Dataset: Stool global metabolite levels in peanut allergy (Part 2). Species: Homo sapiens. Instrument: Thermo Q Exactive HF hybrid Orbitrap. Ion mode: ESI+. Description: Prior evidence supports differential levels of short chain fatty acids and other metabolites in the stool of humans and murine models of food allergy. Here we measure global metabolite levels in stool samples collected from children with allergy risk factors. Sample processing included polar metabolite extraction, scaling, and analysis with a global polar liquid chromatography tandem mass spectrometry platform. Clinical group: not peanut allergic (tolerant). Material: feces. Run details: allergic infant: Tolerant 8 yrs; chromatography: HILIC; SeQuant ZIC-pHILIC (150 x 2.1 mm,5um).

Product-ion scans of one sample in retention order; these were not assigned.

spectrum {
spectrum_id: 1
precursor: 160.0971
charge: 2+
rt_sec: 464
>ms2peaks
(56.050,2)
(58.066,1)
(64.416,1)
(69.034,5)
(70.066,7)
(74.061,21)
(76.567,1)
(80.070,1)
(83.073,2)
(83.764,1)
(83.841,1)
(86.061,2)
(87.045,36)
(87.691,1)
(87.735,1)
(96.082,5)
(98.060,4)
(98.097,7)
(99.056,1)
(100.059,2)
(100.076,6)
(107.882,2)
(114.055,1)
(114.091,2)
(124.076,9)
(138.566,1)
(142.086,84)
(160.097,100)
}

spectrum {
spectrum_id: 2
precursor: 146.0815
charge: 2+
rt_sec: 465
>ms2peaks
(58.066,13)
(58.935,1)
(62.591,1)
(68.050,2)
(68.140,1)
(71.128,1)
(74.061,1)
(74.269,1)
(77.340,2)
(77.385,1)
(77.941,1)
(80.765,1)
(80.797,1)
(81.295,1)
(84.082,2)
(84.524,1)
(84.582,1)
(86.061,100)
(88.472,1)
(92.734,1)
(92.899,1)
(97.346,1)
(100.077,1)
(102.343,1)
(107.876,1)
(128.071,3)
(146.081,14)
(148.278,1)
}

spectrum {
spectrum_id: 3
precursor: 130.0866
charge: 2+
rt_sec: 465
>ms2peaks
(56.050,2)
(82.066,1)
(84.045,36)
(84.082,100)
(130.087,52)
}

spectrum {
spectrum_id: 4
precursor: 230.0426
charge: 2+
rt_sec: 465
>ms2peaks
(54.124,2)
(58.934,2)
(70.066,3)
(71.050,18)
(73.480,2)
(77.940,2)
(80.155,2)
(80.341,2)
(83.842,2)
(84.000,2)
(84.075,2)
(87.931,2)
(92.014,2)
(96.715,2)
(101.443,2)
(101.687,2)
(107.875,3)
(114.067,6)
(131.515,2)
(148.076,2)
(184.109,26)
(194.083,2)
(195.079,2)
(196.062,2)
(212.093,2)
(213.089,2)
(217.419,2)
(230.043,100)
}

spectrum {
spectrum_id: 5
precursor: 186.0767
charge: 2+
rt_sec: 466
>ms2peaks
(67.055,17)
(68.050,10)
(69.045,24)
(72.045,19)
(84.045,24)
(87.056,88)
(109.053,22)
(115.051,29)
(122.060,100)
(126.091,12)
(130.050,12)
(138.055,49)
(140.071,7)
(140.082,58)
(142.050,13)
(150.056,19)
(158.093,47)
(168.063,33)
(168.077,24)
(168.101,6)
}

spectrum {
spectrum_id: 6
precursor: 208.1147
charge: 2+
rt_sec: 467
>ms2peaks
(89.039,2)
(92.050,2)
(106.066,1)
(116.050,11)
(134.060,7)
(144.045,16)
(148.040,3)
(162.055,100)
(190.050,14)
}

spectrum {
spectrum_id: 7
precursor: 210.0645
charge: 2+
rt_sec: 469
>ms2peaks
(92.050,3)
(110.060,2)
(116.050,8)
(117.053,2)
(118.057,4)
(134.060,4)
(135.064,2)
(136.066,3)
(144.044,8)
(146.051,8)
(162.055,56)
(163.059,14)
(164.061,100)
(190.050,3)
(192.055,24)
}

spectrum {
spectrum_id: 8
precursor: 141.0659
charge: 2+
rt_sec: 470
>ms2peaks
(68.050,3)
(81.045,47)
(95.061,23)
(123.056,100)
(141.066,35)
}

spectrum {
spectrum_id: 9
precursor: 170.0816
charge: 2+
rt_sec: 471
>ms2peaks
(65.039,1)
(67.055,6)
(76.623,1)
(77.935,1)
(79.055,4)
(80.050,10)
(80.079,1)
(81.071,1)
(83.756,1)
(83.762,1)
(87.698,1)
(91.927,1)
(92.050,1)
(93.058,4)
(107.074,1)
(107.868,1)
(108.045,6)
(108.081,11)
(110.061,4)
(123.068,1)
(124.076,2)
(124.087,4)
(134.060,1)
(135.068,8)
(142.050,1)
(152.071,88)
(153.074,11)
(170.081,100)
}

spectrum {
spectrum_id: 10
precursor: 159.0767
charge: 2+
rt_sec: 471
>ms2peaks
(56.050,4)
(70.066,100)
(84.435,1)
(99.056,9)
(102.055,4)
(113.071,69)
(114.055,9)
(116.071,20)
(141.066,5)
(159.077,26)
}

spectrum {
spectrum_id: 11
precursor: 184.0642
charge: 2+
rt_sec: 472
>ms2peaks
(58.066,1)
(60.082,13)
(71.074,1)
(77.273,1)
(77.331,1)
(80.798,1)
(84.424,1)
(84.457,1)
(84.510,1)
(84.516,1)
(86.097,1)
(104.107,68)
(109.052,1)
(110.061,1)
(122.060,3)
(137.047,1)
(138.055,1)
(138.091,1)
(140.071,2)
(166.050,3)
(184.064,100)
}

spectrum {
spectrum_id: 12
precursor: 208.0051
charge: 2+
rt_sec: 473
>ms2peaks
(89.039,2)
(92.050,3)
(106.066,1)
(107.049,1)
(116.050,15)
(134.060,10)
(144.045,17)
(148.039,3)
(162.055,100)
(190.050,15)
}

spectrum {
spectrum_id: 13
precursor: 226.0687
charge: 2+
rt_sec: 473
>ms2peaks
(57.071,1)
(67.055,2)
(68.051,1)
(85.066,3)
(87.045,1)
(96.045,10)
(122.061,1)
(162.092,2)
(180.102,4)
(208.097,2)
(226.069,100)
}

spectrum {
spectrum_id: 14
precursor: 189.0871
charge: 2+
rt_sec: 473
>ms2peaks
(56.050,5)
(58.066,8)
(60.046,6)
(70.030,6)
(70.066,13)
(76.040,2)
(77.473,2)
(83.061,2)
(84.045,64)
(84.680,2)
(86.061,8)
(88.040,2)
(92.865,2)
(92.936,2)
(102.055,30)
(129.066,6)
(130.050,100)
(143.071,2)
(143.081,2)
(143.091,5)
(144.101,8)
(145.061,17)
(147.077,7)
(152.983,2)
(171.085,2)
(171.113,20)
(172.060,13)
(189.087,19)
}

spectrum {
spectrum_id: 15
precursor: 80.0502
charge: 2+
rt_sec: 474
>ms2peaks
(53.040,2)
(80.050,100)
}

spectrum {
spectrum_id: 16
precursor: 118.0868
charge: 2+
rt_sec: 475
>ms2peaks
(58.066,7)
(59.074,5)
(70.066,2)
(72.082,100)
(118.087,65)
}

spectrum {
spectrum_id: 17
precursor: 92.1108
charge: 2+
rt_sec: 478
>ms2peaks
(50.704,3)
(54.129,3)
(58.937,4)
(59.141,4)
(60.058,6)
(61.065,22)
(62.073,3)
(64.417,4)
(70.697,4)
(71.001,4)
(71.079,3)
(72.235,3)
(73.999,3)
(74.087,84)
(74.170,4)
(77.294,4)
(77.431,3)
(80.783,4)
(84.494,7)
(84.545,4)
(84.572,4)
(84.589,5)
(84.620,3)
(88.396,4)
(92.111,100)
(107.884,5)
}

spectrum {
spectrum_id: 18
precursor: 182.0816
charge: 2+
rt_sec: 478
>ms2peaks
(67.055,10)
(70.066,4)
(70.698,1)
(80.050,2)
(83.901,1)
(86.366,2)
(87.045,2)
(93.058,1)
(94.066,18)
(95.050,2)
(95.061,2)
(96.045,5)
(108.045,5)
(108.082,1)
(109.053,2)
(109.076,57)
(110.061,6)
(112.040,9)
(122.061,1)
(124.040,16)
(136.076,9)
(136.087,9)
(138.055,2)
(138.103,6)
(140.035,4)
(154.098,17)
(164.071,6)
(182.080,100)
}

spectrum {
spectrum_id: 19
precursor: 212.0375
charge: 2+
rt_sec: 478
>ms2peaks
(58.066,29)
(59.050,6)
(70.066,3)
(72.082,21)
(80.050,3)
(88.076,8)
(90.092,14)
(96.045,5)
(112.022,13)
(123.011,14)
(131.070,6)
(166.032,20)
(166.086,4)
(168.069,6)
(184.097,6)
(212.038,100)
}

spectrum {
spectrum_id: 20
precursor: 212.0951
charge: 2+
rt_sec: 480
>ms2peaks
(58.066,5)
(59.050,1)
(72.082,4)
(88.076,2)
(90.092,3)
(96.045,1)
(103.040,1)
(112.022,2)
(123.011,3)
(131.070,1)
(163.060,1)
(166.032,5)
(166.085,1)
(168.069,1)
(184.097,1)
(212.095,100)
}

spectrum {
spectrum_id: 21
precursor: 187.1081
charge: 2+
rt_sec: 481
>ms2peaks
(58.940,1)
(61.029,1)
(68.050,4)
(70.066,13)
(74.122,1)
(82.066,3)
(84.045,1)
(84.546,1)
(84.624,1)
(85.048,1)
(86.368,1)
(95.061,8)
(96.069,2)
(97.077,1)
(109.076,12)
(110.084,3)
(114.055,1)
(116.071,22)
(123.092,3)
(125.071,1)
(132.575,1)
(139.087,4)
(141.102,3)
(142.050,4)
(151.087,7)
(169.098,15)
(170.082,1)
(187.108,100)
}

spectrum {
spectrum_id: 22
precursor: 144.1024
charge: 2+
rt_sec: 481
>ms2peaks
(55.019,2)
(55.055,1)
(56.050,3)
(58.066,2)
(58.935,1)
(70.066,8)
(70.696,1)
(76.688,1)
(76.693,2)
(76.711,1)
(80.136,1)
(80.161,1)
(83.843,1)
(83.902,1)
(84.045,2)
(84.081,45)
(86.363,1)
(91.988,1)
(92.018,1)
(96.559,1)
(98.061,32)
(98.097,46)
(116.050,1)
(116.071,2)
(121.785,1)
(126.055,8)
(131.988,1)
(144.102,100)
}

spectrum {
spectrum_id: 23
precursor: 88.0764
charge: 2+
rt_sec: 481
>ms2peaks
(68.050,1)
(70.066,28)
(88.076,100)
}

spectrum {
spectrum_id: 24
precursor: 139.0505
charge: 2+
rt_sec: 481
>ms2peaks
(74.087,11)
(92.111,100)
(93.045,13)
(95.061,4)
(121.040,23)
(139.050,38)
}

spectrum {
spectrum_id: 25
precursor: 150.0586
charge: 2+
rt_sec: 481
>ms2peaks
(56.050,75)
(58.938,1)
(58.996,1)
(61.012,48)
(73.029,1)
(74.024,5)
(74.061,7)
(77.287,1)
(77.327,1)
(77.941,1)
(80.794,1)
(80.800,1)
(84.045,2)
(85.029,2)
(87.027,9)
(88.454,1)
(97.311,1)
(99.414,1)
(102.056,25)
(104.053,100)
(107.878,1)
(115.039,1)
(122.060,4)
(131.057,1)
(132.067,2)
(133.032,70)
(150.058,25)
(152.866,1)
}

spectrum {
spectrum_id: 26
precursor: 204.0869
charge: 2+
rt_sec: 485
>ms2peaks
(57.035,2)
(68.050,12)
(70.066,1)
(84.045,33)
(94.066,4)
(96.045,2)
(112.076,3)
(114.055,11)
(130.050,19)
(140.071,5)
(142.050,22)
(156.066,2)
(158.081,3)
(168.066,6)
(186.076,100)
(204.087,26)
}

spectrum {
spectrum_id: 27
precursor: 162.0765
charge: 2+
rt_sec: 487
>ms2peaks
(56.050,6)
(62.061,4)
(70.066,6)
(79.055,4)
(84.045,9)
(89.039,31)
(98.061,30)
(101.024,3)
(102.056,4)
(102.092,4)
(106.065,4)
(107.050,6)
(116.050,100)
(116.070,12)
(116.107,5)
(126.055,26)
(134.060,33)
(144.045,58)
(144.065,57)
(144.102,4)
}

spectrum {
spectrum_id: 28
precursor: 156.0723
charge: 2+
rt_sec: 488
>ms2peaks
(60.057,72)
(63.018,45)
(77.028,5)
(78.068,5)
(83.061,2)
(89.042,2)
(89.055,2)
(91.040,8)
(107.066,20)
(109.064,100)
(110.072,8)
(138.049,66)
(156.073,24)
}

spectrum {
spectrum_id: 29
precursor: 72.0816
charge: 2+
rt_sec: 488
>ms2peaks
(56.050,2)
(57.058,2)
(70.066,11)
(72.082,100)
}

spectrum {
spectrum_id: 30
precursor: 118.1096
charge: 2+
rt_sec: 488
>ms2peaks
(70.066,1)
(72.082,100)
}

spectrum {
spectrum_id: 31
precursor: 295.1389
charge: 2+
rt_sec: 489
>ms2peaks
(56.050,2)
(70.066,3)
(84.082,2)
(88.076,4)
(105.058,2)
(117.057,3)
(120.045,7)
(130.066,3)
(141.066,7)
(150.055,4)
(260.103,35)
(278.114,100)
}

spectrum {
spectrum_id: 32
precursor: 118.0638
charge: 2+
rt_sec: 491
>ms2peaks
(70.066,2)
(72.082,100)
}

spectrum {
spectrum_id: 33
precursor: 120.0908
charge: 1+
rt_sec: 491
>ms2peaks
(72.082,100)
(73.085,12)
(74.061,2)
(74.088,19)
(120.091,33)
}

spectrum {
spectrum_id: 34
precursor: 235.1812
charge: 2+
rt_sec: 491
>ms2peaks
(58.066,6)
(72.081,1)
(86.097,100)
(118.086,3)
(235.181,47)
}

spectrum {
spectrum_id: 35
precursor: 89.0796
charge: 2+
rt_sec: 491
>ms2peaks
(70.897,1)
(70.972,1)
(70.977,1)
(71.069,26)
(72.045,1)
(72.082,1)
(74.019,1)
(74.035,1)
(74.053,1)
(77.148,1)
(77.221,1)
(77.281,1)
(77.286,1)
(77.297,1)
(77.885,1)
(84.372,1)
(84.503,1)
(86.361,1)
(89.080,100)
(97.291,1)
}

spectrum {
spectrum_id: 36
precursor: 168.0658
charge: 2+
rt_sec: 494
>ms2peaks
(55.019,1)
(68.050,1)
(73.029,4)
(96.045,21)
(122.060,1)
(123.068,1)
(150.055,1)
(168.066,100)
}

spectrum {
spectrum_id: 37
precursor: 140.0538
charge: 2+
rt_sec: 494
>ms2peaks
(52.233,1)
(66.035,1)
(67.038,3)
(68.051,1)
(69.054,1)
(76.910,1)
(76.982,1)
(77.025,1)
(77.945,1)
(80.341,1)
(84.036,1)
(84.064,1)
(93.045,5)
(94.042,3)
(94.049,25)
(95.061,2)
(96.045,2)
(96.064,12)
(96.224,1)
(96.773,1)
(96.815,1)
(98.044,1)
(106.997,1)
(112.040,1)
(121.785,1)
(122.044,53)
(132.854,1)
(140.054,100)
}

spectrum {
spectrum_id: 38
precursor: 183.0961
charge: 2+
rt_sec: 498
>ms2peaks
(68.050,1)
(80.050,1)
(81.053,1)
(87.045,3)
(88.048,2)
(95.061,2)
(96.045,3)
(96.064,2)
(97.048,5)
(109.076,11)
(110.080,24)
(112.096,1)
(123.056,1)
(139.107,3)
(183.097,100)
}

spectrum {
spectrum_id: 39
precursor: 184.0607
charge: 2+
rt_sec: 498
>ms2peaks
(71.094,1)
(71.142,1)
(77.427,1)
(77.443,1)
(77.483,1)
(77.511,1)
(77.530,1)
(77.945,1)
(84.625,1)
(84.630,1)
(94.030,1)
(96.045,1)
(104.108,7)
(107.880,1)
(109.076,6)
(110.060,1)
(110.072,2)
(110.079,3)
(111.083,2)
(112.040,51)
(113.632,1)
(121.786,1)
(138.055,2)
(140.034,84)
(156.076,1)
(166.049,6)
(168.873,1)
(184.061,100)
}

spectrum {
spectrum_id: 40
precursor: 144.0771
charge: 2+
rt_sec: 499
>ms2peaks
(56.050,2)
(70.066,3)
(74.061,3)
(84.081,45)
(96.228,1)
(98.061,16)
(98.097,7)
(99.043,1)
(114.067,100)
(144.077,38)
}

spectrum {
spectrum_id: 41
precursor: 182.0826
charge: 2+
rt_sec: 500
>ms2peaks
(68.050,3)
(80.050,4)
(87.045,5)
(94.053,5)
(94.066,2)
(95.061,13)
(96.045,7)
(96.069,3)
(97.077,4)
(109.076,100)
(110.084,2)
(111.092,2)
(121.076,2)
(137.071,2)
(138.103,9)
(165.066,2)
}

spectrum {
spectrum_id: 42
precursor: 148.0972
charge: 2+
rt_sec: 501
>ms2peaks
(56.050,3)
(58.066,5)
(70.066,9)
(71.074,4)
(73.066,4)
(74.061,3)
(76.040,4)
(76.636,3)
(76.750,3)
(76.757,3)
(76.762,3)
(77.942,3)
(80.090,3)
(80.209,3)
(83.771,3)
(83.791,3)
(83.853,4)
(84.081,41)
(86.097,10)
(86.360,3)
(96.635,3)
(102.092,38)
(104.071,12)
(107.879,3)
(118.585,3)
(130.086,100)
(143.656,3)
(148.097,75)
}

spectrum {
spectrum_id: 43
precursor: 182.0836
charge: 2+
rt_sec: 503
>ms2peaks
(68.050,3)
(80.050,5)
(82.053,2)
(82.066,1)
(87.045,2)
(94.053,4)
(95.061,14)
(96.045,3)
(96.069,2)
(97.077,3)
(109.076,100)
(110.084,3)
(111.092,3)
(121.077,2)
(137.071,2)
(138.103,7)
(165.066,1)
}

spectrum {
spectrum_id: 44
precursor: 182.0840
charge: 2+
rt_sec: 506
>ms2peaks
(68.050,3)
(80.050,5)
(82.053,2)
(82.066,1)
(94.053,5)
(94.065,2)
(95.061,14)
(96.045,1)
(96.069,3)
(97.077,4)
(109.077,100)
(110.084,2)
(111.092,3)
(121.077,3)
(137.071,2)
(138.103,8)
(165.067,1)
}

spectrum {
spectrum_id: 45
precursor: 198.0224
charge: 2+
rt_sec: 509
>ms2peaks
(55.018,1)
(58.935,1)
(70.696,1)
(73.029,1)
(77.895,1)
(77.965,1)
(77.992,1)
(80.050,2)
(85.162,1)
(85.219,1)
(86.360,1)
(96.045,4)
(98.006,6)
(107.879,1)
(108.045,11)
(112.040,2)
(112.051,6)
(122.061,4)
(124.039,3)
(126.055,2)
(127.009,1)
(128.017,2)
(134.060,1)
(152.017,26)
(152.071,2)
(153.025,2)
(180.064,5)
(198.022,100)
}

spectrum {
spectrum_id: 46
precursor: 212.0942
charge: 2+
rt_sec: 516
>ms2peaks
(58.066,4)
(59.050,1)
(72.082,3)
(80.050,2)
(87.045,7)
(88.077,1)
(90.092,3)
(108.045,5)
(122.060,1)
(123.011,3)
(126.055,4)
(168.068,1)
(169.059,1)
(194.081,9)
(212.094,100)
}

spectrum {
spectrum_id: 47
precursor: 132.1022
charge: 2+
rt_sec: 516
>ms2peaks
(58.066,2)
(69.071,9)
(76.782,3)
(77.939,3)
(80.381,2)
(80.456,2)
(84.091,2)
(86.061,5)
(86.097,100)
(86.362,3)
(87.045,34)
(87.823,2)
(87.934,2)
(96.222,3)
(101.497,2)
(107.873,3)
(114.092,15)
(132.102,44)
(138.561,3)
}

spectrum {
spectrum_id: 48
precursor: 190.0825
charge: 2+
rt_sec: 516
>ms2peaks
(55.055,3)
(56.050,15)
(59.061,15)
(77.264,2)
(80.703,2)
(82.066,7)
(84.045,3)
(84.485,2)
(85.040,35)
(88.040,8)
(100.076,5)
(101.071,40)
(102.056,8)
(116.071,6)
(126.092,7)
(130.050,23)
(131.045,100)
(144.066,15)
(144.102,36)
(145.061,9)
(147.076,16)
(153.277,2)
(154.058,6)
(154.087,3)
(162.055,10)
(172.097,23)
(173.056,14)
(173.100,5)
}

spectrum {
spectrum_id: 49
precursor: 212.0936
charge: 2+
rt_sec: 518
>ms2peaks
(58.066,3)
(72.082,3)
(80.050,3)
(87.045,13)
(90.092,2)
(108.045,8)
(123.011,2)
(126.055,8)
(168.068,1)
(194.081,15)
(212.094,100)
}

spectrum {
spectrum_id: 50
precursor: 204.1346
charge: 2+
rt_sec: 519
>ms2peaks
(53.040,2)
(55.055,3)
(56.051,2)
(57.046,2)
(60.045,5)
(68.050,2)
(69.034,5)
(70.066,4)
(71.050,8)
(71.061,6)
(80.050,3)
(81.034,4)
(83.013,2)
(84.045,15)
(90.092,3)
(96.045,19)
(97.029,6)
(98.060,11)
(109.028,5)
(126.055,37)
(127.039,3)
(134.081,6)
(138.055,100)
(144.066,37)
(158.129,7)
(168.066,22)
(186.076,18)
(204.135,69)
}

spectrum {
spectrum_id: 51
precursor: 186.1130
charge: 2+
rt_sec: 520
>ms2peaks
(60.045,2)
(69.034,4)
(70.066,5)
(71.050,2)
(76.773,2)
(80.050,3)
(81.034,2)
(84.045,5)
(87.045,2)
(92.050,2)
(94.065,2)
(96.045,13)
(97.029,5)
(98.061,9)
(99.044,7)
(109.029,2)
(121.787,2)
(122.097,8)
(126.055,15)
(126.091,5)
(138.055,55)
(140.071,2)
(140.082,4)
(144.066,31)
(168.064,9)
(168.077,6)
(168.102,20)
(186.112,100)
}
